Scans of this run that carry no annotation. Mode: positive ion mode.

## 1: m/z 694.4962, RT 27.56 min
184.1140|11%, 495.3430|30%, 551.2200|37%, 551.5460|19%, 552.9090|4%
570.3781|11%, 570.7180|4%, 607.4351|79%, 621.4610|5%, 663.4971|100%

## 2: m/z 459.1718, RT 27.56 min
149.1060|37%, 158.9530|87%, 166.8880|28%, 222.0940|21%, 224.9930|39%
226.1021|25%, 239.0750|25%, 240.0760|27%, 300.1010|33%, 383.3500|100%

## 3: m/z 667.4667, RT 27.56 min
311.2291|8%, 339.2950|12%, 497.2480|8%, 498.2930|21%, 499.2780|13%
543.6150|10%, 554.3470|32%, 555.3370|57%, 610.4641|30%, 611.4191|100%

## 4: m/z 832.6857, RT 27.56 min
86.0311|17%, 146.9321|22%, 184.0650|73%, 185.1160|4%, 489.2490|4%
627.6140|10%, 649.5480|100%, 773.5420|33%

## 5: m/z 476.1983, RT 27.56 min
86.0490|52%, 142.0101|100%, 149.0000|61%, 221.0181|48%, 224.0921|55%
227.0530|54%, 239.9830|63%, 241.0260|69%, 372.1811|56%, 423.3030|61%

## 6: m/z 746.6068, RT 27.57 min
184.0290|100%, 185.0560|55%

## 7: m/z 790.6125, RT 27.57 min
86.0600|7%, 184.0511|100%, 185.0570|32%, 186.0630|29%, 187.0320|6%
607.5670|4%, 731.5001|8%

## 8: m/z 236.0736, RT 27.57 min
56.9671|33%, 58.0630|9%, 77.0200|8%, 105.0650|7%, 133.1221|4%
140.9810|44%, 179.0270|6%, 180.0390|25%, 218.1481|4%, 218.9581|100%

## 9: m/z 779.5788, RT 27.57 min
146.9541|19%, 184.1331|100%, 575.5610|16%, 597.5130|49%, 721.5520|25%

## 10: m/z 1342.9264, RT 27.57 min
495.9290|23%, 551.2490|26%, 552.5300|55%, 554.2231|27%, 607.3871|31%
608.4490|55%, 663.5320|29%, 664.5120|100%, 665.4020|56%, 843.6360|25%

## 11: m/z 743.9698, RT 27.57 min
86.0970|26%, 147.0201|20%, 184.0681|100%, 185.0560|13%, 496.8370|16%
511.8430|15%, 538.6750|55%, 603.5640|12%, 620.8600|17%, 684.5200|79%

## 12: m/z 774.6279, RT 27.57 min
86.0871|6%, 147.0421|8%, 184.0831|100%, 185.0470|16%, 314.3680|44%
315.3120|81%, 570.6061|4%, 592.5690|9%, 651.6310|6%, 716.6021|5%

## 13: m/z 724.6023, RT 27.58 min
146.9680|8%, 184.0460|100%, 185.0400|55%, 186.0130|59%, 187.0871|20%
203.2360|9%, 361.3340|37%, 364.3550|17%, 600.4500|8%, 724.6030|16%

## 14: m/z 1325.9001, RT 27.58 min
345.2340|4%, 357.0451|4%, 494.8181|4%, 495.2390|23%, 551.3280|55%
551.8591|5%, 607.4470|100%, 663.3370|48%, 663.6690|45%, 813.2610|5%

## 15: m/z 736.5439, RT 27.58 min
74.0260|12%, 184.0190|100%, 184.9151|11%, 185.9960|10%, 496.2501|11%
551.3311|15%, 552.3801|19%, 607.3550|8%, 608.4780|38%, 664.4710|44%

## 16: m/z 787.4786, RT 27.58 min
184.0090|100%

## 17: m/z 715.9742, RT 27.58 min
384.7491|100%, 399.6570|29%, 426.8500|77%, 441.7550|43%, 468.9720|58%
510.8420|69%, 514.7780|35%, 578.8200|32%, 592.0350|32%, 606.0440|36%

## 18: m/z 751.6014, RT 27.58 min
146.9471|14%, 184.0571|100%, 184.9691|17%, 186.0660|21%, 361.2540|17%
362.2541|19%, 568.5650|14%, 608.4620|19%, 664.5210|33%, 695.5790|15%

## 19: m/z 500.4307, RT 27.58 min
55.9300|5%, 56.9880|4%, 58.9440|5%, 73.9501|100%, 117.0731|5%
185.1580|4%, 203.1040|16%, 411.2750|4%, 444.3370|33%, 458.3130|5%

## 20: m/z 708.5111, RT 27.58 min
69.0290|22%, 71.0890|12%, 83.0731|28%, 97.0831|25%, 146.9191|86%
552.4450|22%, 563.6110|100%, 585.5660|98%, 608.4561|33%, 664.4771|55%

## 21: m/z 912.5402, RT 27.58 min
80.9570|38%, 86.0221|100%, 183.9940|85%, 268.0280|46%, 283.8620|86%
450.0330|47%, 499.6841|40%, 526.2220|53%, 715.7501|45%, 844.6561|92%

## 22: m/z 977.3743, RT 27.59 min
86.9401|100%, 389.4000|12%, 412.1160|17%, 464.6740|12%, 474.8390|15%
613.2470|14%, 647.1900|18%, 681.2210|13%, 710.4930|13%, 917.1330|19%

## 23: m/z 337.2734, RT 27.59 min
56.9700|77%, 67.0471|75%, 69.0720|77%, 81.1140|99%, 83.1021|67%
87.1230|59%, 95.1180|100%, 109.1460|60%, 137.0331|50%, 249.1440|42%

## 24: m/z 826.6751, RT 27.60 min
86.0660|4%, 184.0540|100%, 185.0520|13%, 186.0620|6%, 198.0540|4%
264.2420|12%, 628.6490|5%, 685.4830|11%

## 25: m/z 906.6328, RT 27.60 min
184.1570|27%, 264.3120|100%, 305.9610|22%, 506.3741|12%, 603.5950|17%
616.5740|18%, 628.6700|83%, 629.6061|19%, 646.6340|22%, 808.6810|15%

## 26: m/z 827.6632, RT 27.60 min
86.0260|7%, 95.1140|4%, 146.9771|6%, 184.0921|100%, 185.0051|13%
385.2630|33%, 444.4441|10%, 645.5530|32%, 687.4580|5%, 769.5510|8%

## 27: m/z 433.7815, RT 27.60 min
76.9850|6%, 98.9680|100%, 102.1020|17%, 123.0740|8%, 145.1090|6%
184.2160|6%, 202.0800|28%, 210.9570|16%, 285.0191|6%, 334.7020|25%

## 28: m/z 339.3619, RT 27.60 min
56.9460|87%, 67.0240|36%, 68.9560|85%, 71.0751|40%, 81.0120|44%
83.1131|100%, 95.1100|77%, 109.1100|43%, 111.1340|45%, 283.2490|57%

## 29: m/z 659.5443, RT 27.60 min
133.0100|52%, 314.2391|48%, 337.3000|82%, 338.1300|47%, 379.0630|49%
508.8210|54%, 524.4871|56%, 535.9500|74%, 617.9120|100%, 641.5301|51%

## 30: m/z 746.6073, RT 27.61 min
184.1940|100%, 185.0310|33%, 186.0081|13%

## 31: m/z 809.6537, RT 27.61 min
183.9310|100%

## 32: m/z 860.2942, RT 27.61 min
86.1220|4%, 146.9410|4%, 184.1241|12%, 300.2671|100%, 655.5580|3%
677.5740|14%, 801.5450|11%

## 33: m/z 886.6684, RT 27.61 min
86.0871|15%, 104.0970|59%, 183.8230|6%, 184.1560|100%, 268.0880|10%
283.9640|16%, 603.5140|9%, 703.5991|10%, 868.7120|8%, 886.6740|24%

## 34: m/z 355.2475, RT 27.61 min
56.9621|13%, 73.0141|63%, 85.1040|5%, 91.0320|58%, 95.0421|6%
221.1580|5%, 249.1310|12%, 267.1690|11%, 268.9920|15%, 285.0521|100%

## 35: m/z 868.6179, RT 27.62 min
81.0321|7%, 86.1200|30%, 95.0781|7%, 146.8650|46%, 184.0280|19%
305.9041|40%, 345.1060|9%, 502.2840|6%, 685.6061|75%, 809.6381|100%

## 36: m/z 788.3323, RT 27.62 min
184.0840|100%, 184.9940|29%, 186.0201|11%

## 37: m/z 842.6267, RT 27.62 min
86.0790|8%, 104.0670|4%, 146.9771|5%, 184.0430|100%, 185.0600|10%
186.0471|8%, 186.9271|4%, 305.9710|19%, 659.5031|14%, 783.6180|31%

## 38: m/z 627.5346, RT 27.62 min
66.9961|12%, 81.0471|19%, 91.0881|13%, 95.0980|32%, 109.0900|12%
119.0440|13%, 203.0970|15%, 341.2711|100%, 515.3900|16%, 571.5370|12%

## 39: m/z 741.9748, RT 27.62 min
86.0610|14%, 183.9910|100%, 185.0731|27%, 186.0480|14%, 452.7671|21%
509.8170|26%, 536.9980|19%, 559.4350|14%, 576.8071|11%, 683.5071|51%

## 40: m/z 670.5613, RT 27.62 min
67.0021|14%, 81.0820|8%, 95.0580|18%, 119.1480|8%, 299.2120|9%
397.2580|29%, 411.2560|67%, 425.2520|20%, 523.4590|100%, 670.5670|23%

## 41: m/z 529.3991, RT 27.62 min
70.9480|11%, 85.0401|29%, 86.0171|39%, 104.1431|86%, 184.0320|100%
309.3741|15%, 457.2521|8%, 469.1010|41%, 472.3111|11%, 510.6150|17%

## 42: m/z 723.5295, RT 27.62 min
86.1001|4%, 184.0341|100%, 185.0810|45%, 186.0661|33%, 187.0921|5%
599.5430|4%

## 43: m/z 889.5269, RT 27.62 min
86.0830|16%, 184.0350|100%, 242.9891|17%, 312.1690|18%, 502.2610|46%
506.3671|24%, 525.0000|17%, 581.1631|16%, 629.5530|34%, 648.7211|15%

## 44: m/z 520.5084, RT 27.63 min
86.0790|8%, 104.1060|56%, 158.9891|4%, 184.0721|100%, 252.1871|3%
264.2570|31%, 282.1360|4%, 502.4470|17%

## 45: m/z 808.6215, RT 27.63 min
146.9680|10%, 184.0591|100%, 603.6150|8%, 625.5710|24%, 749.5590|11%

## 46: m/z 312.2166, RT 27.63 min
57.0671|88%, 91.0330|27%, 221.0790|43%, 222.1230|100%, 225.0170|35%
226.0250|35%, 238.9530|58%, 240.1670|99%, 249.1680|54%, 267.0930|44%

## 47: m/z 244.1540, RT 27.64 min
55.0161|92%, 56.9471|9%, 72.9670|26%, 83.0680|100%, 111.9780|13%
141.0440|9%, 160.0060|35%, 188.0660|8%, 197.9301|7%, 215.8430|13%

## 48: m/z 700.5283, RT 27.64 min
96.9911|4%, 225.0610|7%, 239.1201|5%, 265.2320|5%, 337.1970|29%
339.2830|22%, 341.3101|28%, 364.2350|5%, 537.4600|5%, 605.6010|100%

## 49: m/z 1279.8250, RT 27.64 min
216.1050|35%, 264.2951|58%, 274.0271|92%, 428.0610|31%, 616.4470|58%
628.3790|100%, 628.8381|98%, 646.5930|48%, 769.0261|35%, 808.6440|38%

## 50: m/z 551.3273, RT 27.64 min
221.1151|3%, 239.1010|4%, 240.0500|3%, 327.0830|3%, 383.2021|14%
439.2831|48%, 495.3030|100%

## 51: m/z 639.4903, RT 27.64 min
69.0751|14%, 71.0070|5%, 81.1010|7%, 83.0420|20%, 95.0680|8%
97.1060|18%, 111.0421|9%, 471.3271|7%, 527.3721|55%, 583.5020|100%

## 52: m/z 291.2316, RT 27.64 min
56.9000|88%, 83.1150|28%, 85.0691|36%, 121.1261|100%, 122.9970|43%
133.0291|29%, 135.1030|30%, 197.0571|33%, 213.1201|39%, 273.1720|31%

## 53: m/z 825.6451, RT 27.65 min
86.1180|5%, 184.0441|100%, 185.0251|31%, 186.0520|19%

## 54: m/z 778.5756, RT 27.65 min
81.0310|8%, 93.1310|9%, 95.0240|8%, 184.0990|35%, 389.3780|76%
390.3400|100%, 391.2770|23%, 596.5480|33%, 638.5260|10%, 720.5200|12%

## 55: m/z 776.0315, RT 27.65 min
184.1021|65%, 185.1180|14%, 314.3010|23%, 315.2540|100%, 316.3150|98%
385.2760|13%, 426.8840|6%, 468.8500|6%, 510.8670|11%, 715.9641|7%

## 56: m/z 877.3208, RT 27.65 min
184.0960|20%, 299.9001|3%, 300.3120|100%, 303.0390|3%, 638.0010|3%
733.0760|3%, 750.5081|6%, 860.4081|16%

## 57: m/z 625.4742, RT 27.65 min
221.0500|12%, 222.0900|11%, 225.0810|16%, 239.0450|19%, 240.0750|13%
299.1170|11%, 300.0500|9%, 457.2170|13%, 513.4301|93%, 569.4600|100%

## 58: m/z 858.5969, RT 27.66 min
86.0480|14%, 146.9290|20%, 184.1021|46%, 268.0360|4%, 515.3541|3%
653.6020|11%, 675.5630|100%, 799.5640|32%, 858.6050|23%

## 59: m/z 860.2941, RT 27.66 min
86.0031|4%, 88.0760|4%, 184.0150|14%, 283.9410|4%, 300.3181|91%
300.9160|6%, 301.3670|100%, 502.2110|6%, 678.6320|8%, 802.5081|15%

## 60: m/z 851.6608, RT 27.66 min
86.0731|7%, 184.0961|100%, 185.0880|22%, 186.1210|14%, 668.3820|3%
668.7230|14%

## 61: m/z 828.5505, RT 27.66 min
86.0490|10%, 91.1100|4%, 95.0730|5%, 146.9420|10%, 184.0480|100%
185.0020|12%, 385.2680|40%, 444.3600|14%, 645.5940|43%, 769.4980|12%

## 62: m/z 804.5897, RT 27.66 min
86.0441|17%, 146.9940|21%, 184.0851|60%, 495.3510|39%, 551.3691|38%
599.5991|12%, 607.4291|33%, 621.5430|100%, 663.5010|20%, 745.5380|33%

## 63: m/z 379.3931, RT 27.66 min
57.0251|100%, 71.0640|81%, 81.0150|40%, 83.0640|29%, 95.1180|35%
97.0420|38%, 109.0561|32%, 123.0950|23%, 127.0741|51%, 232.0771|29%

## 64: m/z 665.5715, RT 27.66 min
439.2541|3%, 440.3050|11%, 441.2560|13%, 495.3380|9%, 496.3020|54%
497.3330|83%, 552.3720|41%, 553.3511|100%, 608.4450|17%, 609.5110|89%

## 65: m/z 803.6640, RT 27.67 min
86.0230|16%, 146.9371|18%, 184.0840|54%, 496.3290|17%, 551.3251|11%
552.4431|20%, 608.4301|18%, 622.5541|100%, 664.4741|16%, 746.5820|42%

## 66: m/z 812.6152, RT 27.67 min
183.9680|100%

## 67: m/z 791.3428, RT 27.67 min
86.0430|6%, 146.9790|6%, 184.0670|100%, 314.3580|45%, 315.3221|75%
609.5620|5%, 651.5471|10%, 733.5330|15%, 775.3380|24%

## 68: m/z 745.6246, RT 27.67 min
86.1200|4%, 184.0480|100%, 185.0250|12%, 604.6151|18%

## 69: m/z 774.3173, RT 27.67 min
146.9810|17%, 184.0831|100%, 185.0950|27%, 186.1080|12%, 314.3351|17%
316.3030|69%, 385.3481|66%, 392.3240|23%, 593.6010|20%, 717.5941|11%

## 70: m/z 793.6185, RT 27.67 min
85.9990|14%, 146.9431|11%, 184.0500|78%, 185.0871|12%, 315.2300|9%
316.3141|11%, 610.6240|100%, 611.2230|6%, 652.5580|6%, 734.5941|64%

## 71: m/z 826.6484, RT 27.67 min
86.0980|4%, 184.0901|100%, 185.0830|18%, 186.0681|13%

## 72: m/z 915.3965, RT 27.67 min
142.0550|100%, 184.0540|28%, 287.1790|16%, 478.2991|16%, 492.3630|12%
506.4940|15%, 526.3021|16%, 527.4810|15%, 528.3620|27%, 883.5180|10%

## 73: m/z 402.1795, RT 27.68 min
99.0551|100%, 100.0441|34%, 221.0830|24%, 222.0950|32%, 225.0820|50%
226.0250|67%, 240.0710|47%, 295.1240|26%, 296.1551|60%, 300.0331|29%

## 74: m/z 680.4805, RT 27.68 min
264.2460|18%, 496.3060|29%, 497.2410|60%, 551.3141|10%, 552.3561|55%
553.4161|100%, 608.3781|20%, 609.3800|87%, 609.7430|29%, 665.4890|75%

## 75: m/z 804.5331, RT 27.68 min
86.0620|13%, 146.9840|19%, 184.0370|49%, 496.3230|15%, 552.3821|18%
608.4620|17%, 621.4971|13%, 622.5480|100%, 664.5250|15%, 746.5080|36%

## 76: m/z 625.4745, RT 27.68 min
220.9950|23%, 225.0910|24%, 226.9600|16%, 239.0580|31%, 297.2350|13%
299.1510|13%, 458.3201|15%, 513.4290|22%, 514.3121|89%, 570.4890|100%

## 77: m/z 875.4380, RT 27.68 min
86.0920|4%, 102.1220|16%, 184.0760|100%, 185.0520|13%, 306.0170|9%
464.3291|4%, 593.4291|4%, 692.7191|4%

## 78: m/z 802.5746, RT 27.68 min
71.0291|3%, 86.0641|6%, 184.0390|100%, 185.0320|24%, 186.0871|9%
385.2950|11%, 418.3430|4%, 619.5610|4%

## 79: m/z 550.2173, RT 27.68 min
223.0201|11%, 240.1590|12%, 356.9020|13%, 384.7580|62%, 426.8401|27%
440.1490|17%, 441.1950|33%, 468.7630|13%, 496.3030|16%, 497.2670|100%

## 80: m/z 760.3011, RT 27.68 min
183.9870|100%, 185.9580|4%

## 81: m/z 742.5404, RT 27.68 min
86.0400|7%, 147.0081|5%, 184.0750|100%, 537.5941|12%, 559.5380|3%
601.5571|5%, 683.6570|25%

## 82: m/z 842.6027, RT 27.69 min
86.1061|21%, 104.0381|7%, 146.9980|27%, 184.1080|100%, 184.9570|11%
186.0121|8%, 305.9170|12%, 478.4780|6%, 659.5831|54%, 783.5870|72%

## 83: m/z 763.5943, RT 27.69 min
86.0920|5%, 184.1060|100%, 185.0280|34%, 186.0910|25%, 187.0480|4%

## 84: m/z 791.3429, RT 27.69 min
86.0221|16%, 146.9760|12%, 184.0710|99%, 185.0880|14%, 315.2931|12%
316.2980|16%, 610.6461|100%, 652.6121|9%, 734.5940|71%, 776.3930|6%

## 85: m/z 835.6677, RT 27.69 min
86.0800|7%, 146.9480|5%, 184.0211|100%, 185.0350|13%, 652.6110|16%
776.5571|8%

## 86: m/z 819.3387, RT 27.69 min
71.0751|7%, 85.1100|7%, 86.1011|14%, 146.9751|15%, 184.0681|19%
614.6970|14%, 635.5991|7%, 636.5430|59%, 759.6640|8%, 760.6170|100%

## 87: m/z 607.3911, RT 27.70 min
383.1690|5%, 439.2040|27%, 495.3541|100%, 551.3621|50%

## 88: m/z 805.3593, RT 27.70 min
86.0640|12%, 146.9521|23%, 184.0670|48%, 496.2620|14%, 552.4310|25%
600.5500|11%, 608.4280|28%, 622.4691|100%, 664.4821|19%, 746.5211|31%

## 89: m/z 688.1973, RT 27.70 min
72.9541|29%, 225.0850|24%, 241.1090|27%, 357.0800|58%, 359.0400|54%
361.0950|100%, 361.9700|38%, 362.8270|34%, 431.0600|60%, 433.0941|62%

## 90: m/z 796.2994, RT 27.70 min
183.9650|100%

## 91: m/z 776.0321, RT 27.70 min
184.1100|100%, 185.1001|39%, 315.3590|30%, 316.3660|46%, 317.3061|29%
427.8080|25%, 511.8960|57%, 543.9130|29%, 716.9971|29%, 760.3370|52%

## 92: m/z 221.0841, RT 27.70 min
44.9370|4%, 54.9561|4%, 56.9760|5%, 72.9441|17%, 75.0600|8%
90.9641|15%, 92.9810|8%, 148.9760|100%, 177.0820|9%, 208.8760|7%

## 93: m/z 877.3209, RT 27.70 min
86.0210|43%, 104.0471|46%, 184.1230|100%, 301.1460|46%, 326.2950|24%
369.1731|31%, 501.3770|30%, 552.3730|25%, 576.4150|24%, 601.4970|28%

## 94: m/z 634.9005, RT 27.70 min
311.2800|29%, 337.2291|100%, 339.2770|68%, 356.7730|32%, 384.9490|32%
426.8151|60%, 441.7271|31%, 468.8560|67%, 510.9970|63%, 553.0120|39%

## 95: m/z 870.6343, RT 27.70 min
83.1121|17%, 86.0000|21%, 146.9201|40%, 184.1250|87%, 209.1231|20%
283.8690|17%, 666.6841|22%, 688.6121|87%, 812.5541|100%, 813.0161|15%

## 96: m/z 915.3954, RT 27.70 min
86.0800|19%, 142.1551|19%, 184.1280|100%, 243.8180|18%, 492.3590|22%
507.3641|15%, 528.3210|38%, 529.5020|13%, 613.5551|36%, 709.7090|14%

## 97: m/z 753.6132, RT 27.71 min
86.1090|4%, 184.0791|100%, 185.0870|28%, 186.0811|11%, 570.5740|10%

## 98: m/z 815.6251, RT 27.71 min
86.1190|5%, 184.0441|100%, 185.0770|33%, 186.0780|21%

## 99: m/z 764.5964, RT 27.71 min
86.1170|6%, 102.1220|38%, 184.1181|100%, 185.1051|31%, 186.0531|26%
187.0740|7%, 359.2151|8%, 623.4850|17%, 663.3580|5%, 705.5010|9%

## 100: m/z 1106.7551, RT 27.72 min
236.0420|11%, 252.3190|12%, 254.1950|5%, 264.2671|100%, 496.1370|4%
572.7040|9%, 584.7480|15%, 602.6440|27%, 736.7980|5%, 1088.9060|4%

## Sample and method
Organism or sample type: Homo sapiens
Instrument: Orbitrap Eclipse
Method: MS/MS in quadrupole linear ion trap
Material: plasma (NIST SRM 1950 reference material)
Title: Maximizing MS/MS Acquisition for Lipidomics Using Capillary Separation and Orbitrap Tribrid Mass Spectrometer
